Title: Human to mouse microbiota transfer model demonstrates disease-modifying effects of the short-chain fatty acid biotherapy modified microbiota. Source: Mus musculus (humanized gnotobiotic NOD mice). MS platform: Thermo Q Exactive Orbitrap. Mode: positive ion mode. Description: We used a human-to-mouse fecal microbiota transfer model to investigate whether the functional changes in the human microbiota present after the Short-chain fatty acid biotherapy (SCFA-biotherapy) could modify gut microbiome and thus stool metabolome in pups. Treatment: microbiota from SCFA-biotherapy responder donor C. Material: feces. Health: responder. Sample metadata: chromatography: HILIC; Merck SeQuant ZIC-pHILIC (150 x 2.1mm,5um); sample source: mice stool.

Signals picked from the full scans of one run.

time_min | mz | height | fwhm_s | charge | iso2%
3.34 | 385.3475 | 2.8e6 | 51 | - | -
3.34 | 165.0910 | 2.5e6 | 27 | - | -
3.34 | 528.3313 | 2.3e6 | 19 | - | -
3.34 | 464.4104 | 1.8e6 | 24 | - | -
3.34 | 512.3050 | 1.5e6 | 36 | - | -
3.34 | 338.3423 | 1.2e6 | 41 | - | -
3.34 | 730.5412 | 1.2e6 | 25 | - | -
3.34 | 756.5560 | 1.1e6 | 26 | 1 | -
3.34 | 449.3636 | 9.2e5 | 28 | - | -
3.34 | 385.2747 | 9.0e5 | 22 | - | -
3.36 | 493.2934 | 2.7e6 | 31 | 1 | -
3.36 | 423.3280 | 2.5e6 | 53 | - | -
3.36 | 431.3530 | 2.4e6 | 39 | - | -
3.36 | 399.3632 | 2.0e6 | 29 | 1 | -
3.36 | 452.3739 | 1.7e6 | 24 | - | -
3.36 | 664.4974 | 1.6e6 | 25 | 1 | -
3.36 | 151.0762 | 1.6e6 | 42 | - | -
3.36 | 787.6039 | 1.6e6 | 25 | - | -
3.36 | 513.3174 | 1.2e6 | 13 | 1 | -
3.36 | 959.6506 | 1.1e6 | 22 | - | -
3.36 | 444.3523 | 1.1e6 | 23 | - | -
3.36 | 363.2728 | 1.1e6 | 22 | - | -
3.36 | 768.5887 | 1.1e6 | 15 | - | -
3.38 | 428.3614 | 1.3e6 | 28 | - | -
3.38 | 397.3476 | 1.1e6 | 23 | - | -
3.39 | 469.2933 | 3.9e6 | 29 | 1 | -
3.39 | 411.3630 | 3.9e6 | 61 | - | -
3.39 | 339.2897 | 3.0e6 | 24 | - | -
3.39 | 346.2757 | 2.6e6 | 20 | 1 | -
3.39 | 733.5749 | 2.2e6 | 19 | - | -
3.39 | 460.3453 | 1.7e6 | 34 | - | -
3.39 | 418.2963 | 1.2e6 | 24 | - | -
3.39 | 696.5414 | 1.1e6 | 62 | - | -
3.39 | 365.2692 | 1.0e6 | 41 | - | -
3.39 | 526.2486 | 9.9e5 | 20 | - | -
3.39 | 486.2901 | 9.5e5 | 25 | - | -
3.41 | 732.5583 | 2.1e6 | 23 | - | -
3.41 | 404.2873 | 1.6e6 | 20 | - | -
3.41 | 364.2853 | 9.7e5 | 29 | - | -
3.42 | 467.2771 | 3.8e6 | 27 | 1 | -
3.42 | 462.3615 | 1.9e6 | 38 | - | -
3.42 | 958.6475 | 1.5e6 | 36 | - | -
3.42 | 417.3372 | 1.4e6 | 30 | - | -
3.44 | 573.4028 | 1.9e6 | 32 | - | -
3.45 | 401.3423 | 2.7e6 | 74 | - | -
3.45 | 441.2630 | 1.9e6 | 22 | - | -
3.45 | 947.5319 | 1.6e6 | 34 | - | -
3.45 | 425.3782 | 1.3e6 | 29 | - | -
3.45 | 432.3554 | 1.0e6 | 21 | - | -
3.47 | 398.3276 | 1.7e6 | 25 | - | -
3.47 | 383.3318 | 1.6e6 | 73 | - | -
3.47 | 93.0769 | 1.0e6 | 34 | - | -
3.47 | 457.2963 | 8.9e5 | 9 | - | -
3.48 | 245.2269 | 4.0e6 | 47 | 1 | -
3.48 | 379.2851 | 2.2e6 | 34 | - | -
3.48 | 265.2535 | 2.0e6 | 24 | - | -
3.48 | 300.2625 | 1.7e6 | 34 | - | -
3.48 | 311.2381 | 1.3e6 | 26 | - | -
3.48 | 380.2822 | 9.8e5 | 31 | - | -
3.50 | 217.1592 | 4.0e6 | 65 | - | -
3.50 | 362.2698 | 3.8e6 | 24 | - | -
3.50 | 312.2540 | 3.7e6 | 25 | 1 | -
3.50 | 329.2492 | 1.7e6 | 30 | - | -
3.50 | 319.2271 | 1.3e6 | 66 | - | -
3.50 | 301.2745 | 1.2e6 | 15 | - | -
3.50 | 650.4762 | 1.0e6 | 24 | - | -
3.51 | 695.3077 | 4.8e6 | 69 | - | -
3.51 | 455.2781 | 3.5e6 | 25 | 1 | -
3.51 | 471.2731 | 3.0e6 | 24 | 1 | -
3.51 | 946.5278 | 2.8e6 | 31 | - | -
3.51 | 485.2877 | 2.2e6 | 22 | - | -
3.51 | 288.2538 | 1.9e6 | 15 | - | -
3.51 | 461.3641 | 1.9e6 | 42 | - | -
3.51 | 301.2168 | 1.6e6 | 25 | - | -
3.51 | 439.3223 | 1.4e6 | 43 | - | -
3.51 | 389.3085 | 1.4e6 | 32 | - | -
3.51 | 441.3019 | 1.2e6 | 39 | - | -
3.51 | 455.3164 | 1.2e6 | 29 | - | -
3.51 | 413.3431 | 1.1e6 | 39 | - | -
3.51 | 259.1910 | 1.1e6 | 75 | - | -
3.51 | 364.3426 | 9.9e5 | 42 | - | -
3.51 | 457.2575 | 8.8e5 | 12 | - | -
3.53 | 570.3387 | 1.7e6 | 19 | - | -
3.53 | 850.4794 | 1.5e6 | 26 | - | -
3.53 | 375.2525 | 1.2e6 | 41 | - | -
3.53 | 697.3152 | 9.3e5 | 15 | - | -
3.54 | 537.2851 | 2.3e6 | 42 | - | -
3.54 | 453.2620 | 9.8e5 | 27 | - | -
3.54 | 259.2058 | 9.8e5 | 33 | - | -
3.56 | 702.4097 | 1.8e6 | 9 | - | -
3.56 | 447.3824 | 1.3e6 | 62 | - | -
3.56 | 477.3576 | 1.0e6 | 58 | - | -
3.56 | 411.3270 | 8.8e5 | 26 | - | -
3.57 | 488.2758 | 4.8e6 | 24 | 1 | -
3.57 | 386.2910 | 2.5e6 | 35 | 1 | -
3.57 | 849.4751 | 2.2e6 | 34 | - | -
3.57 | 514.2907 | 2.2e6 | 33 | - | -
3.57 | 696.3111 | 2.2e6 | 54 | - | -
3.57 | 457.3321 | 2.0e6 | 44 | - | -
3.57 | 401.2687 | 1.7e6 | 28 | - | -
3.57 | 219.1749 | 1.5e6 | 38 | - | -
3.57 | 473.3274 | 1.4e6 | 73 | - | -
3.57 | 527.3190 | 1.3e6 | 38 | - | -
3.57 | 428.2168 | 1.2e6 | 23 | - | -
3.57 | 480.3748 | 1.1e6 | 26 | - | -
3.57 | 542.4066 | 9.6e5 | 37 | - | -
3.57 | 563.3172 | 9.4e5 | 28 | - | -
3.57 | 345.2434 | 9.3e5 | 42 | - | -
3.57 | 567.3195 | 9.1e5 | 12 | - | -
3.59 | 328.2502 | 2.8e6 | 23 | - | -
3.59 | 384.1844 | 1.6e6 | 13 | - | -
3.59 | 768.4766 | 1.1e6 | 12 | - | -
3.59 | 602.3091 | 1.1e6 | 23 | - | -
3.59 | 414.1958 | 1.1e6 | 20 | - | -
3.60 | 459.3478 | 2.2e6 | 52 | - | -
3.60 | 199.1698 | 2.1e6 | 48 | - | -
3.60 | 343.2273 | 1.8e6 | 26 | - | -
3.60 | 483.2725 | 1.7e6 | 26 | - | -
3.60 | 525.3095 | 1.6e6 | 20 | - | -
3.60 | 405.3009 | 1.5e6 | 29 | - | -
3.60 | 296.2588 | 1.4e6 | 67 | - | -
3.60 | 335.2585 | 1.2e6 | 65 | - | -
3.60 | 419.2434 | 1.1e6 | 30 | - | -
3.60 | 478.3558 | 1.0e6 | 49 | - | -
3.60 | 746.4645 | 1.0e6 | 24 | - | -
3.60 | 680.9264 | 9.5e5 | 38 | - | -
3.60 | 584.3259 | 9.0e5 | 14 | - | -
3.62 | 545.3353 | 2.9e6 | 36 | 1 | -
3.62 | 543.2824 | 2.3e6 | 30 | - | -
3.62 | 275.2009 | 2.2e6 | 79 | - | -
3.62 | 443.3524 | 2.2e6 | 51 | - | -
3.62 | 395.2983 | 1.6e6 | 24 | - | -
3.62 | 109.1014 | 1.4e6 | 28 | - | -
3.62 | 298.2741 | 1.3e6 | 44 | - | -
3.62 | 436.3066 | 1.3e6 | 24 | - | -
3.62 | 161.1329 | 9.6e5 | 24 | - | -
3.62 | 445.3342 | 9.3e5 | 38 | - | -
3.63 | 279.1593 | 1.3e6 | 81 | - | -
3.63 | 325.2378 | 1.2e6 | 40 | - | -
3.63 | 95.0852 | 9.2e5 | 20 | - | -
3.65 | 388.3064 | 4.0e6 | 55 | - | -
3.65 | 371.2791 | 2.0e6 | 31 | - | -
3.65 | 326.3060 | 1.3e6 | 72 | - | -
3.65 | 327.2897 | 1.0e6 | 25 | - | -
3.65 | 489.2442 | 9.6e5 | 18 | - | -
3.66 | 526.3154 | 4.7e6 | 35 | - | -
3.66 | 261.2217 | 3.4e6 | 28 | 1 | -
3.66 | 559.3868 | 1.0e6 | 37 | - | -
3.66 | 510.2719 | 9.2e5 | 8 | - | -
3.68 | 443.3176 | 1.4e6 | 68 | - | -
3.68 | 533.3414 | 1.3e6 | 27 | - | -
3.68 | 313.2012 | 1.3e6 | 21 | - | -
3.68 | 724.9536 | 1.0e6 | 14 | - | -
3.69 | 236.1134 | 4.6e6 | 24 | - | -
3.69 | 333.2834 | 2.5e6 | 17 | - | -
3.69 | 295.1914 | 2.4e6 | 15 | - | -
3.69 | 367.2484 | 1.7e6 | 34 | - | -
3.69 | 396.2753 | 1.6e6 | 18 | - | -
3.69 | 838.6735 | 1.4e6 | 45 | - | -
3.69 | 223.0970 | 1.3e6 | 25 | - | -
3.69 | 548.3519 | 1.3e6 | 50 | - | -
3.69 | 425.3063 | 1.3e6 | 44 | - | -
3.69 | 331.2669 | 1.2e6 | 36 | - | -
3.69 | 658.9137 | 1.2e6 | 19 | - | -
3.69 | 456.3194 | 1.1e6 | 13 | - | -
3.69 | 223.1699 | 1.0e6 | 45 | - | -
3.69 | 118.0653 | 9.8e5 | 37 | - | -
3.71 | 488.2399 | 3.2e6 | 18 | - | -
3.71 | 300.2900 | 1.9e6 | 71 | - | -
3.71 | 404.3018 | 1.5e6 | 25 | - | -
3.71 | 177.0552 | 1.4e6 | 52 | - | -
3.71 | 615.3405 | 1.1e6 | 44 | - | -
3.71 | 394.2607 | 1.1e6 | 40 | - | -
3.71 | 402.2863 | 9.6e5 | 24 | - | -
3.71 | 314.2412 | 8.9e5 | 20 | - | -
3.72 | 235.1698 | 2.7e6 | 69 | - | -
3.72 | 277.1807 | 2.5e6 | 20 | - | -
3.72 | 433.2414 | 2.4e6 | 25 | - | -
3.72 | 460.2446 | 1.7e6 | 25 | - | -
3.72 | 475.3426 | 1.4e6 | 65 | - | -
3.72 | 173.1177 | 1.1e6 | 14 | - | -
3.72 | 503.6550 | 1.1e6 | 39 | - | -
3.72 | 476.3411 | 9.8e5 | 49 | - | -
3.74 | 415.2121 | 3.0e6 | 51 | - | -
3.74 | 547.3502 | 3.0e6 | 25 | - | -
3.74 | 376.2589 | 1.5e6 | 29 | - | -
3.74 | 555.2822 | 1.4e6 | 5 | - | -
3.74 | 660.5052 | 1.3e6 | 34 | - | -
3.74 | 315.2688 | 1.3e6 | 12 | - | -
3.74 | 458.2285 | 1.3e6 | 28 | - | -
3.74 | 768.4772 | 1.3e6 | 18 | - | -
3.74 | 558.4002 | 1.2e6 | 35 | - | -
3.74 | 293.2844 | 9.7e5 | 17 | - | -
3.74 | 349.2378 | 9.2e5 | 40 | - | -
3.75 | 284.2954 | 1.8e6 | 76 | - | -
3.75 | 499.2870 | 1.4e6 | 25 | - | -
3.75 | 123.1171 | 1.2e6 | 61 | - | -
3.75 | 658.4119 | 1.1e6 | 49 | - | -
3.75 | 476.2397 | 1.0e6 | 24 | - | -
3.75 | 492.3721 | 9.8e5 | 75 | - | -
